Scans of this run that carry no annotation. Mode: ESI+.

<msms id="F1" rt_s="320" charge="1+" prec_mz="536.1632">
<m_z>518.789 281.034 502.829</m_z>
<ab>1.00 0.57 0.37</ab>
</msms>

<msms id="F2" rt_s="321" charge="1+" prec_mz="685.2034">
<m_z>429.901 428.971 341.027 342.010 356.130 616.725 354.966 282.161</m_z>
<ab>1.00 0.60 0.25 0.24 0.24 0.15 0.12 0.04</ab>
</msms>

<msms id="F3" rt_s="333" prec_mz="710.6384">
<m_z>642.636 574.580 664.599 353.236 641.598 516.407 652.861 692.683 675.000 665.273 633.455 526.818</m_z>
<ab>1.00 0.82 0.42 0.24 0.18 0.16 0.14 0.12 0.06 0.06 0.06 0.06</ab>
</msms>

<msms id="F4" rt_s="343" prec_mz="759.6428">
<m_z>281.117 282.065 690.993 503.055 504.038 355.210 341.198 741.709 429.052 415.046 623.548 691.812 622.860 722.874</m_z>
<ab>1.00 0.50 0.35 0.35 0.24 0.23 0.17 0.15 0.15 0.11 0.11 0.09 0.09 0.07</ab>
</msms>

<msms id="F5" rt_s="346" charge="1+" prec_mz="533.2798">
<m_z>464.849 396.865 434.198 515.168 407.067 486.713 468.960 442.128 430.953 318.948 487.403 197.230 405.685 512.952</m_z>
<ab>1.00 0.76 0.41 0.29 0.25 0.16 0.13 0.10 0.09 0.08 0.08 0.08 0.08 0.07</ab>
</msms>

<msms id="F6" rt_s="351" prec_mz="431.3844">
<m_z>243.999 362.765 228.167 343.039 227.000 209.168 175.035 294.833 226.163 385.474 191.236 272.033 181.173 362.216</m_z>
<ab>1.00 0.96 0.48 0.31 0.23 0.18 0.18 0.17 0.13 0.11 0.10 0.10 0.09 0.09</ab>
</msms>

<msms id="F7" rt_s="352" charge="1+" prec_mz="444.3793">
<m_z>376.676 375.783 311.202 427.369 398.980 397.733 327.722 426.816 308.252 318.084 344.773 386.856 425.878 188.036</m_z>
<ab>1.00 0.58 0.48 0.46 0.39 0.30 0.21 0.21 0.17 0.16 0.11 0.11 0.11 0.10</ab>
</msms>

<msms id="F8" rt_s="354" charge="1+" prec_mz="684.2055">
<m_z>428.900 341.065 354.923 221.111</m_z>
<ab>1.00 0.39 0.21 0.05</ab>
</msms>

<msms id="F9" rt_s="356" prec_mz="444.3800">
<m_z>375.839 376.896 427.179 426.170 398.256 308.021 402.286 385.875 286.315 188.140 325.234 317.856 385.141 308.858</m_z>
<ab>1.00 0.80 0.77 0.48 0.33 0.24 0.20 0.15 0.14 0.10 0.10 0.10 0.09 0.09</ab>
</msms>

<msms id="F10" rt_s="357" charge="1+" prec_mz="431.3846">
<m_z>243.836 228.227 173.114 227.079 175.070 342.885 209.202 294.755 226.093 191.188 198.139</m_z>
<ab>1.00 0.35 0.28 0.14 0.14 0.14 0.12 0.09 0.08 0.06 0.05</ab>
</msms>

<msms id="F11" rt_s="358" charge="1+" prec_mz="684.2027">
<m_z>428.955 341.001 355.049 266.936 666.875</m_z>
<ab>1.00 0.25 0.13 0.07 0.04</ab>
</msms>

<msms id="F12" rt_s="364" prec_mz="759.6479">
<m_z>281.128 282.118 690.897 502.994 503.889 430.075 622.810 691.857 725.455 342.034 341.095 298.899 265.144 578.137</m_z>
<ab>1.00 0.51 0.42 0.39 0.35 0.32 0.31 0.27 0.22 0.17 0.15 0.13 0.10 0.08</ab>
</msms>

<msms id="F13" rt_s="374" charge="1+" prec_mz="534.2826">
<m_z>465.850 487.974 466.872 499.444 517.081 399.003 434.234 433.233 408.953 449.318 394.956 408.125 332.040 474.044</m_z>
<ab>1.00 0.39 0.33 0.30 0.22 0.17 0.17 0.15 0.13 0.13 0.12 0.11 0.10 0.09</ab>
</msms>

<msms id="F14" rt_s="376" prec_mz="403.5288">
<m_z>334.867 266.760 328.728 216.941 283.142 190.061 335.996 331.266 311.045 361.032 344.959 244.960 385.690 296.310</m_z>
<ab>1.00 0.25 0.24 0.19 0.17 0.14 0.11 0.08 0.07 0.05 0.05 0.05 0.04 0.04</ab>
</msms>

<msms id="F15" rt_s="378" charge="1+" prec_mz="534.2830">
<m_z>465.896 397.797 467.209 489.262 517.192 445.462 446.136 295.091 320.913 516.285 267.228 433.233 493.122 399.049</m_z>
<ab>1.00 0.59 0.37 0.31 0.28 0.28 0.28 0.26 0.25 0.20 0.19 0.18 0.17 0.13</ab>
</msms>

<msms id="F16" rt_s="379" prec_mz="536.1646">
<m_z>518.767 280.964 502.863</m_z>
<ab>1.00 0.59 0.39</ab>
</msms>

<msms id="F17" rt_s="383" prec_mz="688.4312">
<m_z>430.914 433.024 343.054 429.832 357.105 619.445 431.955 552.094 604.131 344.047 341.044 292.226 503.326 572.054</m_z>
<ab>1.00 0.77 0.35 0.32 0.27 0.22 0.22 0.16 0.13 0.13 0.12 0.11 0.10 0.10</ab>
</msms>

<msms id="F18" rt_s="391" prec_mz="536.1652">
<m_z>518.730 281.019 502.826</m_z>
<ab>1.00 0.47 0.31</ab>
</msms>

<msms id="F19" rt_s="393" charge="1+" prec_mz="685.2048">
<m_z>430.042 428.954 341.052 342.133 356.066 616.576 355.154 667.659 221.189 281.093</m_z>
<ab>1.00 0.54 0.34 0.21 0.20 0.19 0.11 0.05 0.04 0.04</ab>
</msms>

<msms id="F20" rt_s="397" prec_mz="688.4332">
<m_z>433.035 430.971 432.115 619.581 551.863 344.011 621.011 355.186 361.139 342.037 430.231 597.311 641.753 290.870</m_z>
<ab>1.00 0.75 0.74 0.49 0.46 0.24 0.19 0.18 0.17 0.15 0.12 0.12 0.12 0.10</ab>
</msms>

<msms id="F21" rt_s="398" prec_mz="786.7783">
<m_z>718.702 650.645 740.620 573.780 590.232 599.636 704.636</m_z>
<ab>1.00 0.90 0.26 0.12 0.11 0.06 0.06</ab>
</msms>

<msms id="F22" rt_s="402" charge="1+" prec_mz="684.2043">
<m_z>428.932 340.965 355.080 281.076 267.083 445.002</m_z>
<ab>1.00 0.35 0.19 0.05 0.04 0.04</ab>
</msms>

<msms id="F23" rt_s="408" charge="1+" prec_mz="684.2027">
<m_z>428.935 341.032 355.080 221.171 267.120 207.166</m_z>
<ab>1.00 0.39 0.24 0.07 0.05 0.04</ab>
</msms>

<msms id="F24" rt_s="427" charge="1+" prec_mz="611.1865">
<m_z>356.006 355.006 281.078 267.115 221.076 268.056 282.119 577.913</m_z>
<ab>1.00 0.70 0.13 0.08 0.07 0.05 0.05 0.04</ab>
</msms>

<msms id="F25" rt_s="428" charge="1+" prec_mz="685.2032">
<m_z>430.056 428.978 342.025 340.975 356.084 354.980 616.680 548.473 445.970 358.710 267.124 281.129</m_z>
<ab>1.00 0.72 0.39 0.32 0.28 0.13 0.11 0.07 0.06 0.05 0.05 0.04</ab>
</msms>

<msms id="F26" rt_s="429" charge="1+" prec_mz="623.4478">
<m_z>184.088 185.137 554.781 486.822</m_z>
<ab>1.00 0.15 0.11 0.11</ab>
</msms>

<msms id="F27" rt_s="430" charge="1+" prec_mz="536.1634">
<m_z>518.759 280.978 502.954</m_z>
<ab>1.00 0.55 0.44</ab>
</msms>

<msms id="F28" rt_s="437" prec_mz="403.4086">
<m_z>334.879 284.215 267.000 190.006 328.992 342.915 252.915 344.851 283.196 386.401 126.908 275.099 318.139 235.036</m_z>
<ab>1.00 0.21 0.21 0.15 0.13 0.08 0.08 0.08 0.07 0.07 0.06 0.06 0.06 0.05</ab>
</msms>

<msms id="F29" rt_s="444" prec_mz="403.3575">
<m_z>334.764 385.318 276.995 343.029 267.016 386.112 320.722 259.047 367.321</m_z>
<ab>1.00 0.19 0.15 0.14 0.11 0.08 0.07 0.06 0.05</ab>
</msms>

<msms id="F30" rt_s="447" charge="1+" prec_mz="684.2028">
<m_z>428.937 340.999 355.042 221.132</m_z>
<ab>1.00 0.28 0.22 0.04</ab>
</msms>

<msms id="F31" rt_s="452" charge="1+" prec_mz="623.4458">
<m_z>184.058 185.054 554.792 486.707</m_z>
<ab>1.00 0.19 0.16 0.06</ab>
</msms>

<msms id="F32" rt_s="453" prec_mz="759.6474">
<m_z>281.071 282.115 503.058 503.942 622.940 691.786 429.056 690.923 738.812 429.993 342.144 355.098 713.596 578.050</m_z>
<ab>1.00 0.70 0.41 0.40 0.25 0.24 0.24 0.18 0.10 0.09 0.09 0.08 0.07 0.07</ab>
</msms>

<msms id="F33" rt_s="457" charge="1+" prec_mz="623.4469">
<m_z>184.088 185.109 554.684 486.723</m_z>
<ab>1.00 0.17 0.13 0.08</ab>
</msms>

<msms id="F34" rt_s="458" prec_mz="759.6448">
<m_z>281.098 504.080 282.089 503.040 622.713 690.762 429.107 221.985 741.825 583.627 342.136 639.589 430.282 741.144</m_z>
<ab>1.00 0.79 0.70 0.62 0.51 0.50 0.29 0.28 0.27 0.22 0.21 0.19 0.17 0.17</ab>
</msms>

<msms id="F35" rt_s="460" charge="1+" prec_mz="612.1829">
<m_z>357.015 354.985 356.007 281.060 269.101 283.136 221.100 372.936 543.842 565.738</m_z>
<ab>1.00 0.66 0.33 0.08 0.08 0.06 0.05 0.05 0.04 0.04</ab>
</msms>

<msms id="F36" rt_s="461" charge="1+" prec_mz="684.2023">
<m_z>428.944 340.953 355.006 281.040</m_z>
<ab>1.00 0.47 0.19 0.05</ab>
</msms>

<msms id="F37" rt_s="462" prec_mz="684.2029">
<m_z>428.969 340.962 355.010 267.074 615.650 666.544</m_z>
<ab>1.00 0.33 0.17 0.05 0.05 0.04</ab>
</msms>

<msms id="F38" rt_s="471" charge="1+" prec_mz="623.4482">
<m_z>184.019 554.856 185.200 486.777</m_z>
<ab>1.00 0.23 0.21 0.14</ab>
</msms>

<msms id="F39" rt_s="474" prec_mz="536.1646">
<m_z>518.729 281.038 502.808 467.860 519.235</m_z>
<ab>1.00 0.46 0.36 0.06 0.05</ab>
</msms>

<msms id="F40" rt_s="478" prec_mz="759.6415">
<m_z>281.152 282.105 503.930 690.816 429.882 429.004 502.998 340.918 622.632 676.683 741.491 356.045 355.133 221.229</m_z>
<ab>1.00 0.90 0.45 0.34 0.31 0.23 0.23 0.11 0.11 0.11 0.10 0.10 0.08 0.08</ab>
</msms>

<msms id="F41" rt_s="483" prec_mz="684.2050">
<m_z>428.923 341.070 355.068 267.103</m_z>
<ab>1.00 0.34 0.17 0.06</ab>
</msms>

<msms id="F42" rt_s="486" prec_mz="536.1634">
<m_z>518.761 280.984 502.904</m_z>
<ab>1.00 0.58 0.37</ab>
</msms>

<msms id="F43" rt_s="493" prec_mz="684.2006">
<m_z>428.917 340.939 355.137 267.101 221.185 444.892</m_z>
<ab>1.00 0.30 0.15 0.06 0.04 0.04</ab>
</msms>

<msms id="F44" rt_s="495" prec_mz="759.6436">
<m_z>281.004 282.093 503.997 622.507 502.944 429.954 623.546 690.839 341.029 691.513 676.848 429.067 355.999 589.870</m_z>
<ab>1.00 0.65 0.38 0.18 0.16 0.12 0.12 0.09 0.08 0.08 0.05 0.05 0.05 0.04</ab>
</msms>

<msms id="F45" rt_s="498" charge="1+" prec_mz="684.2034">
<m_z>428.941 340.959 355.066 267.002 221.207</m_z>
<ab>1.00 0.40 0.18 0.07 0.04</ab>
</msms>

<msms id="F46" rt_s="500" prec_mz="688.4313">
<m_z>430.971 619.719 551.882 432.905 432.103 620.910 417.999 358.083 430.004 671.227 362.677 641.765 464.766 666.236</m_z>
<ab>1.00 0.63 0.49 0.48 0.36 0.21 0.19 0.16 0.16 0.16 0.13 0.11 0.11 0.08</ab>
</msms>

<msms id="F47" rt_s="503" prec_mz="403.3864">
<m_z>334.926 190.151 284.296 267.005 335.835 277.016 385.182 226.982 343.006 317.909</m_z>
<ab>1.00 0.18 0.15 0.12 0.12 0.11 0.10 0.09 0.07 0.04</ab>
</msms>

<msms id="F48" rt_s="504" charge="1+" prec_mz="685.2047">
<m_z>430.045 428.966 342.009 340.971 355.064 356.111 616.820 548.723 281.283 267.960 358.682</m_z>
<ab>1.00 0.43 0.27 0.25 0.22 0.09 0.07 0.07 0.05 0.05 0.04</ab>
</msms>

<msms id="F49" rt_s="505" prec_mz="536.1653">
<m_z>518.772 281.008 502.848 519.315 467.860</m_z>
<ab>1.00 0.55 0.38 0.09 0.06</ab>
</msms>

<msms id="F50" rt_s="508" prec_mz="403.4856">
<m_z>334.962 266.993 328.999 318.999 276.883 345.202 356.966 284.322 216.869 241.135 384.876 367.408 333.220 317.954</m_z>
<ab>1.00 0.30 0.16 0.14 0.13 0.11 0.11 0.11 0.06 0.05 0.05 0.05 0.05 0.04</ab>
</msms>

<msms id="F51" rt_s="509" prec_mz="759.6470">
<m_z>280.992 282.041 503.858 503.019 430.013 415.926 691.191 429.177 622.707 341.223 690.413 267.135 266.040 355.179</m_z>
<ab>1.00 0.75 0.47 0.23 0.20 0.19 0.14 0.14 0.13 0.13 0.09 0.07 0.07 0.06</ab>
</msms>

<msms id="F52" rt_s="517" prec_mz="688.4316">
<m_z>431.010 619.655 432.077 429.080 432.913 579.679 342.999 625.219 620.683 671.047 406.960 652.856 641.954 377.364</m_z>
<ab>1.00 0.52 0.47 0.18 0.16 0.15 0.15 0.12 0.12 0.10 0.10 0.09 0.08 0.05</ab>
</msms>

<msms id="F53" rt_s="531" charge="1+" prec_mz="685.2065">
<m_z>429.922 428.933 616.782 340.978 342.010 356.209 355.093 280.996 358.813 268.049 548.991</m_z>
<ab>1.00 0.57 0.29 0.27 0.22 0.18 0.09 0.07 0.05 0.04 0.04</ab>
</msms>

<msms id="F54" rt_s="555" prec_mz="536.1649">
<m_z>518.751 281.006 502.966 519.306 467.746</m_z>
<ab>1.00 0.55 0.33 0.06 0.05</ab>
</msms>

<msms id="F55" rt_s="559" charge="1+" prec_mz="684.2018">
<m_z>428.929 340.920 354.955</m_z>
<ab>1.00 0.36 0.18</ab>
</msms>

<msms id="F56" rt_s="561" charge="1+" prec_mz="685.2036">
<m_z>429.919 428.985 341.053 342.101 355.050 616.638 356.164 548.846 221.100</m_z>
<ab>1.00 0.80 0.29 0.24 0.17 0.16 0.12 0.11 0.05</ab>
</msms>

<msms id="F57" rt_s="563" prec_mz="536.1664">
<m_z>518.748 281.002 502.877 467.899</m_z>
<ab>1.00 0.54 0.34 0.07</ab>
</msms>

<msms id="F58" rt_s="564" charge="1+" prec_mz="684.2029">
<m_z>428.959 341.040 354.957 281.067</m_z>
<ab>1.00 0.40 0.25 0.04</ab>
</msms>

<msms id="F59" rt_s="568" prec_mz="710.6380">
<m_z>642.651 439.091 641.852 432.130 436.955 652.636 574.636 659.273</m_z>
<ab>1.00 0.18 0.13 0.12 0.10 0.07 0.05 0.05</ab>
</msms>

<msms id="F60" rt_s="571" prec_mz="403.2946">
<m_z>334.991 266.949 329.007 276.960 385.233 284.185 345.284 286.959 198.864 317.863 190.137 206.963 357.038 260.871</m_z>
<ab>1.00 0.39 0.31 0.25 0.14 0.09 0.07 0.07 0.05 0.05 0.05 0.05 0.05 0.05</ab>
</msms>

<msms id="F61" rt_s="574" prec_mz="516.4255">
<m_z>447.823 448.776 499.114 389.883 379.848 469.851 430.684 373.223 457.052 411.771 481.137 447.230 498.455</m_z>
<ab>1.00 0.43 0.41 0.35 0.20 0.18 0.10 0.10 0.10 0.09 0.08 0.08 0.04</ab>
</msms>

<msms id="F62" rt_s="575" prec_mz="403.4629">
<m_z>334.936 276.968 227.057 266.986 190.048 385.044 342.812 258.998 329.085 229.186 315.232 335.956 188.045</m_z>
<ab>1.00 0.21 0.19 0.19 0.16 0.12 0.10 0.10 0.09 0.08 0.06 0.04 0.04</ab>
</msms>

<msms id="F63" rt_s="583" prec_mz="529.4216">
<m_z>460.889 392.859 469.805 461.899 379.051 444.865 402.772</m_z>
<ab>1.00 0.36 0.20 0.20 0.11 0.10 0.08</ab>
</msms>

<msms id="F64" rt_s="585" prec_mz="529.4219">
<m_z>460.825 392.850 482.833 403.872 336.684 446.945 376.765 453.500 325.138 461.909 314.000 164.909 426.091</m_z>
<ab>1.00 0.44 0.23 0.14 0.12 0.11 0.10 0.08 0.08 0.05 0.04 0.04 0.04</ab>
</msms>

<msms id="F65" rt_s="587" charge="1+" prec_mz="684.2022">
<m_z>428.937 340.966 355.111 281.105</m_z>
<ab>1.00 0.27 0.18 0.05</ab>
</msms>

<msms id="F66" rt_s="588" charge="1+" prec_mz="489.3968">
<m_z>328.159 327.174 420.787 352.738 400.970</m_z>
<ab>1.00 0.44 0.12 0.06 0.04</ab>
</msms>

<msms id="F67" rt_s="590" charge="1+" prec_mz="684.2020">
<m_z>428.939 340.917 355.059 266.915</m_z>
<ab>1.00 0.41 0.18 0.06</ab>
</msms>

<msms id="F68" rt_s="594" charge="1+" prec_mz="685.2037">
<m_z>429.924 428.960 342.075 356.094 341.071 355.037 616.732</m_z>
<ab>1.00 0.38 0.26 0.17 0.16 0.12 0.09</ab>
</msms>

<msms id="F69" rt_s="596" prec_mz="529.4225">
<m_z>392.833 461.772 462.735 390.459 511.087 482.954 297.050 444.869 400.909 394.091 443.818</m_z>
<ab>1.00 0.42 0.32 0.29 0.24 0.23 0.14 0.13 0.08 0.07 0.06</ab>
</msms>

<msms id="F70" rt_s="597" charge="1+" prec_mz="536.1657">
<m_z>518.725 281.003 502.972 519.314 298.720 467.847</m_z>
<ab>1.00 0.54 0.39 0.07 0.05 0.05</ab>
</msms>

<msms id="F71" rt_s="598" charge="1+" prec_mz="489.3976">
<m_z>328.180 327.164 420.818 401.071</m_z>
<ab>1.00 0.41 0.12 0.06</ab>
</msms>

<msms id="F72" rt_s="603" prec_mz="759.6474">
<m_z>282.130 281.106 428.928 691.570 341.830 356.025 298.676 430.150 690.690 503.816 622.628 725.780 623.777 355.183</m_z>
<ab>1.00 0.83 0.46 0.39 0.36 0.35 0.29 0.29 0.27 0.26 0.18 0.17 0.13 0.12</ab>
</msms>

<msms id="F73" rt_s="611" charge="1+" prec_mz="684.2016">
<m_z>428.975 341.081 355.017 267.084 358.656 615.912</m_z>
<ab>1.00 0.28 0.19 0.06 0.06 0.04</ab>
</msms>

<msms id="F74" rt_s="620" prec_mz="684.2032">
<m_z>428.932 341.014 355.044 266.998 281.195</m_z>
<ab>1.00 0.25 0.19 0.06 0.05</ab>
</msms>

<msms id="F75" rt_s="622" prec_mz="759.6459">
<m_z>281.009 282.025 503.945 429.910 622.695 342.052 502.949 691.546 633.734 690.861 356.135 415.048</m_z>
<ab>1.00 0.97 0.70 0.36 0.22 0.17 0.13 0.10 0.10 0.09 0.05 0.05</ab>
</msms>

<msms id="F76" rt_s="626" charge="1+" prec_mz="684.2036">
<m_z>428.936 340.947 355.070 358.410 266.982</m_z>
<ab>1.00 0.34 0.16 0.05 0.04</ab>
</msms>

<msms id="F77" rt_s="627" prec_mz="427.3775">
<m_z>268.872 129.090 287.111 358.866 111.123 359.960 409.259 290.908 381.036 185.034 315.079 296.761</m_z>
<ab>1.00 0.49 0.38 0.29 0.15 0.08 0.08 0.08 0.07 0.06 0.05 0.05</ab>
</msms>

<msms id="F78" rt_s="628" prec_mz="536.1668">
<m_z>518.778 280.998 502.849 467.837 298.805</m_z>
<ab>1.00 0.55 0.37 0.06 0.05</ab>
</msms>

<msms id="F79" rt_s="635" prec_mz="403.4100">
<m_z>334.924 266.899 343.211 385.078 276.778 190.048 357.189 232.917 328.911 347.406 335.959 270.227 287.133</m_z>
<ab>1.00 0.22 0.20 0.17 0.13 0.12 0.12 0.07 0.06 0.05 0.05 0.05 0.04</ab>
</msms>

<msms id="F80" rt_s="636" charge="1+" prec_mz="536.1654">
<m_z>518.692 281.042 502.884 519.258 298.197</m_z>
<ab>1.00 0.61 0.44 0.17 0.05</ab>
</msms>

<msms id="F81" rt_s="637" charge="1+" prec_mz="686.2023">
<m_z>430.941 429.082 430.092 341.091 357.140 343.045 355.020 549.788 617.814 342.144 356.178 327.012 639.541</m_z>
<ab>1.00 0.39 0.34 0.27 0.21 0.20 0.12 0.10 0.10 0.09 0.07 0.05 0.04</ab>
</msms>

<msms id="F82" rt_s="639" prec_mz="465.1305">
<m_z>396.874 447.915 171.083 419.243 447.148 328.981 265.100 445.993 406.001 315.022</m_z>
<ab>1.00 0.35 0.19 0.17 0.16 0.12 0.08 0.06 0.06 0.05</ab>
</msms>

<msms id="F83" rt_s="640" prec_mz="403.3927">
<m_z>334.761 267.084 385.177 189.999 344.867 320.708 276.949 328.940 356.735 265.993 346.317 360.043 243.953 328.146</m_z>
<ab>1.00 0.27 0.20 0.14 0.10 0.10 0.09 0.07 0.07 0.07 0.06 0.05 0.04 0.04</ab>
</msms>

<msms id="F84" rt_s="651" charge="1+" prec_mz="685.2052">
<m_z>429.952 428.936 341.951 340.930 355.081 356.036 548.501 221.281 281.189 616.719 667.630 638.767</m_z>
<ab>1.00 0.53 0.35 0.32 0.19 0.18 0.15 0.05 0.05 0.04 0.04 0.04</ab>
</msms>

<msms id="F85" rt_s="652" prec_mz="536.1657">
<m_z>518.767 280.996 502.841</m_z>
<ab>1.00 0.62 0.41</ab>
</msms>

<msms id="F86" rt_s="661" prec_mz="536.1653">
<m_z>518.732 280.999 502.876 467.761</m_z>
<ab>1.00 0.55 0.39 0.05</ab>
</msms>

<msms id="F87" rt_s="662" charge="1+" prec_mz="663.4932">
<m_z>594.776 607.271 551.139 487.818 516.780 602.722 526.661 618.414 617.501 581.040 292.227</m_z>
<ab>1.00 0.23 0.17 0.13 0.12 0.11 0.11 0.09 0.08 0.08 0.07</ab>
</msms>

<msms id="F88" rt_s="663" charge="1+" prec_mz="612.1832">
<m_z>357.087 355.088 356.073 281.112 283.059 267.038 282.165 269.085 221.171 543.857 268.132</m_z>
<ab>1.00 0.61 0.38 0.10 0.09 0.08 0.07 0.06 0.06 0.05 0.04</ab>
</msms>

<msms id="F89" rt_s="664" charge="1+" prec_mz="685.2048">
<m_z>429.949 428.934 341.978 341.078 548.676 356.039 355.115 616.819</m_z>
<ab>1.00 0.41 0.23 0.18 0.16 0.12 0.11 0.09</ab>
</msms>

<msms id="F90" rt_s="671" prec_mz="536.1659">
<m_z>518.744 280.970 502.882 519.324</m_z>
<ab>1.00 0.61 0.41 0.08</ab>
</msms>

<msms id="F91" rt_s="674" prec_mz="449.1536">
<m_z>236.035 380.861 431.301 313.033 433.027 440.094</m_z>
<ab>1.00 0.18 0.10 0.07 0.07 0.05</ab>
</msms>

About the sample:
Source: Mus musculus
Acquired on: LTQ-FT Thermo Scientific
This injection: material: hepatocyte lipid droplets; method: TG positive mode LC-MS, LTQ ion trap; treatment: fed normal chow diet; genotype: wild type
Dataset: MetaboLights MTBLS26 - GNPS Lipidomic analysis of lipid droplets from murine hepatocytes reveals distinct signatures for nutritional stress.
